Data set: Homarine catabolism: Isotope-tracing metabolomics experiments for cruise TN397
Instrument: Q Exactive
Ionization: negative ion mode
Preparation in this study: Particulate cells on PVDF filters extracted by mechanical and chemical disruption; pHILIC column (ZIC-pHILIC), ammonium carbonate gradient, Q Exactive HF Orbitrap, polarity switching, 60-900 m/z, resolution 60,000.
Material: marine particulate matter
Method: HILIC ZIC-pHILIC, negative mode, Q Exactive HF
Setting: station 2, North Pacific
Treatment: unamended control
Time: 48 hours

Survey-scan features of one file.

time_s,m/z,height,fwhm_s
551,209.9339,9.4e4,36
551,182.9296,4.2e4,17
552,256.0941,1.3e5,10
552,335.0175,7.7e4,13
552,93.0447,4.7e4,21
552,78.9657,3.8e4,8
553,258.0986,2.5e5,9
553,170.9963,2.5e5,28
553,253.0931,1.0e5,15
553,135.8939,7.7e4,55
553,333.0195,7.5e4,10
553,185.0216,7.2e4,12
553,214.0801,5.8e4,32
554,210.9314,3.9e5,39
554,423.1513,6.2e4,9
554,154.9466,4.5e4,16
554,211.9309,4.4e4,19
554,215.0095,3.9e4,10
555,61.0013,2.5e5,8
555,157.9074,1.4e5,18
555,247.0608,7.3e4,39
555,258.9212,4.8e4,32
555,284.2679,4.4e4,14
556,395.1560,5.1e4,7
557,136.8766,6.8e4,22
557,138.8744,6.4e4,17
557,96.9207,5.8e4,11
557,204.0886,4.9e4,8
558,257.9393,2.0e5,29
558,97.9720,1.1e5,16
558,332.9165,5.3e4,29
558,314.9060,4.8e4,9
558,215.0674,4.1e4,6
559,61.1153,1.8e5,30
559,159.9047,4.6e4,14
559,127.0503,3.9e4,51
560,154.0172,3.7e5,31
560,179.0569,6.9e4,7
560,225.0891,5.7e4,17
560,100.0029,5.6e4,48
